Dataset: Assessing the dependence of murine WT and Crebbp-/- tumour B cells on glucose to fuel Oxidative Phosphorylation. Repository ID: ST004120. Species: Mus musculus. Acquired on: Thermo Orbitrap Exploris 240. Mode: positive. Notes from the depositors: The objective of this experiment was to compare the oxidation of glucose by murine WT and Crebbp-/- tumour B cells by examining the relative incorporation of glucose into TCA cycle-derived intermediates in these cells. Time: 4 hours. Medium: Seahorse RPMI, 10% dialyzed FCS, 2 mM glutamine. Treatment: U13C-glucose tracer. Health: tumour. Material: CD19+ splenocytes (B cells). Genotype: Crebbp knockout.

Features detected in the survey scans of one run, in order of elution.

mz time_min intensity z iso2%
195.088 5.75 1.8e5 - -
385.197 5.75 1.4e5 - -
505.222 5.75 1.2e5 - -
212.111 5.75 1.2e5 - -
291.069 5.75 9.7e4 - -
229.118 5.75 9.6e4 - -
97.991 5.75 9.4e4 - -
299.160 5.75 9.1e4 - -
365.252 5.75 8.8e4 - -
281.150 5.75 7.9e4 - -
196.097 5.75 7.9e4 - -
439.211 5.75 7.9e4 - -
185.128 5.75 7.5e4 - -
249.123 5.75 7.4e4 - -
172.110 5.75 7.2e4 - -
240.109 5.75 6.8e4 - -
339.170 5.75 6.1e4 - -
329.280 5.75 6.1e4 - -
500.297 5.75 6.0e4 - -
143.082 5.75 5.7e4 - -
264.159 5.75 5.4e4 - -
239.164 5.75 5.4e4 - -
215.094 5.76 3.5e5 - -
280.121 5.76 2.7e5 - -
128.082 5.76 1.8e5 - -
126.133 5.76 1.8e5 - -
579.278 5.76 1.1e5 - -
196.080 5.76 9.5e4 - -
92.071 5.76 5.3e4 - -
84.044 5.76 5.1e4 - -
251.185 5.76 4.7e4 - -
212.106 5.78 1.7e5 - -
168.069 5.78 1.6e5 - -
212.138 5.78 1.3e5 - -
126.141 5.78 9.0e4 - -
421.200 5.78 8.6e4 - -
167.163 5.78 7.5e4 - -
204.114 5.78 6.6e4 - -
225.148 5.78 6.1e4 - -
328.202 5.78 4.8e4 - -
125.130 5.80 9.6e5 - -
186.124 5.80 9.0e5 - -
79.125 5.80 1.7e5 - -
130.086 5.80 1.6e5 - -
127.134 5.80 1.4e5 - -
328.624 5.80 9.6e4 - -
401.195 5.80 9.5e4 - -
381.188 5.80 9.2e4 - -
506.205 5.80 9.2e4 - -
340.123 5.80 9.2e4 - -
267.174 5.80 7.6e4 - -
396.169 5.80 7.5e4 - -
438.179 5.80 7.1e4 - -
438.305 5.80 6.4e4 - -
371.185 5.80 4.9e4 - -
293.633 5.80 4.9e4 - -
337.224 5.81 7.5e5 1 -
508.347 5.81 6.5e5 1 -
176.128 5.81 2.0e5 - -
364.268 5.81 1.8e5 - -
380.174 5.81 1.2e5 - -
336.148 5.81 1.1e5 - -
149.023 5.81 6.6e4 - -
146.980 5.81 6.3e4 - -
290.072 5.81 5.9e4 - -
184.097 5.81 5.4e4 - -
283.165 5.81 4.9e4 - -
578.274 5.83 2.6e5 - -
422.185 5.83 1.4e5 - -
193.095 5.83 1.3e5 - -
394.190 5.83 1.2e5 - -
164.074 5.83 9.9e4 - -
615.262 5.83 8.8e4 - -
375.162 5.83 8.3e4 - -
173.092 5.83 8.0e4 - -
658.249 5.83 6.5e4 - -
106.086 5.83 6.3e4 - -
172.153 5.83 6.1e4 - -
392.288 5.83 6.0e4 - -
266.233 5.83 5.0e4 - -
147.047 5.84 7.8e4 - -
426.182 5.84 7.0e4 - -
359.194 5.84 5.7e4 - -
251.091 5.84 5.1e4 - -
212.089 5.86 5.8e5 - -
126.140 5.86 2.8e5 - -
550.709 5.86 1.9e5 - -
212.051 5.86 1.2e5 - -
315.301 5.86 1.0e5 - -
170.100 5.86 5.5e4 - -
338.342 5.86 5.5e4 - -
156.077 5.87 1.5e5 - -
425.188 5.89 8.7e4 - -
406.189 5.89 5.8e4 - -
405.173 5.90 1.1e5 - -
194.102 5.90 6.3e4 - -
551.709 5.90 5.3e4 - -
80.037 5.90 4.7e4 - -
212.110 5.92 8.0e4 - -
203.085 5.92 6.0e4 - -
213.123 5.94 3.5e5 - -
212.076 5.94 5.0e4 - -
162.111 5.97 2.0e5 - -
275.091 5.98 6.4e4 - -
252.049 5.98 4.8e4 - -
136.087 6.00 8.0e4 - -
116.053 6.01 8.7e4 - -
328.156 6.01 8.6e4 - -
76.076 6.01 5.3e4 - -
339.621 6.03 4.0e5 - -
116.067 6.03 3.9e5 - -
309.148 6.03 1.9e5 - -
340.619 6.03 8.0e4 - -
212.143 6.03 6.5e4 - -
686.202 6.03 6.1e4 - -
125.107 6.03 4.7e4 - -
329.154 6.04 4.3e5 1 -
116.066 6.04 3.6e5 - -
627.116 6.04 1.4e5 - -
336.613 6.04 1.3e5 - -
499.285 6.04 1.3e5 - -
157.097 6.04 1.2e5 - -
330.169 6.04 6.3e4 - -
181.134 6.04 6.1e4 - -
209.069 6.04 5.1e4 - -
364.342 6.04 4.8e4 - -
212.088 6.06 4.9e5 - -
445.667 6.06 2.0e5 - -
116.088 6.06 1.9e5 - -
116.079 6.06 1.5e5 - -
194.048 6.06 1.5e5 - -
116.061 6.06 1.3e5 - -
506.205 6.06 7.5e4 - -
327.145 6.06 7.3e4 - -
199.108 6.06 5.2e4 - -
613.246 6.06 5.1e4 - -
223.169 6.06 4.9e4 - -
371.122 6.08 2.4e5 - -
160.097 6.08 2.1e5 - -
416.028 6.08 1.4e5 - -
198.124 6.08 1.0e5 - -
120.084 6.08 9.0e4 - -
123.040 6.08 8.0e4 - -
560.229 6.08 7.0e4 - -
179.064 6.08 5.7e4 - -
343.187 6.08 5.6e4 - -
838.204 6.08 5.4e4 - -
256.166 6.08 4.9e4 - -
138.053 6.08 4.8e4 - -
349.128 6.08 4.7e4 - -
231.134 6.09 4.6e5 1 -
152.047 6.09 1.0e5 - -
536.141 6.09 8.3e4 - -
430.597 6.09 8.0e4 - -
447.691 6.09 7.5e4 - -
551.708 6.09 6.2e4 - -
408.144 6.09 6.1e4 - -
498.281 6.11 4.6e5 - -
329.165 6.11 1.6e5 - -
442.157 6.11 1.1e5 2 -
354.203 6.11 1.1e5 - -
226.993 6.11 8.5e4 - -
108.081 6.11 8.0e4 - -
286.176 6.11 7.8e4 - -
355.186 6.11 7.7e4 - -
405.136 6.11 7.3e4 - -
160.035 6.11 7.2e4 - -
428.239 6.11 5.7e4 - -
183.138 6.11 5.0e4 - -
240.588 6.11 4.9e4 - -
509.207 6.11 4.9e4 - -
186.124 6.12 8.6e5 - -
204.123 6.12 8.0e5 - -
656.253 6.12 5.9e5 - -
116.075 6.12 3.1e5 - -
282.120 6.12 2.4e5 - -
461.139 6.12 1.7e5 - -
288.600 6.12 1.2e5 - -
283.132 6.12 9.8e4 - -
506.348 6.12 9.0e4 - -
526.432 6.12 7.6e4 - -
452.395 6.12 7.2e4 - -
215.158 6.12 6.8e4 - -
343.259 6.12 6.0e4 - -
212.075 6.12 5.8e4 - -
223.116 6.12 5.7e4 - -
492.238 6.12 5.6e4 - -
197.117 6.12 5.5e4 - -
427.154 6.12 5.3e4 - -
116.076 6.14 1.4e5 - -
116.054 6.14 1.3e5 - -
116.089 6.14 8.9e4 - -
240.171 6.14 6.7e4 - -
114.066 6.14 5.9e4 - -
212.117 6.14 5.2e4 - -
116.078 6.15 9.1e4 - -
317.171 6.15 6.2e4 - -
181.122 6.15 5.1e4 - -
143.082 6.17 5.2e4 - -
118.086 6.18 7.5e5 - -
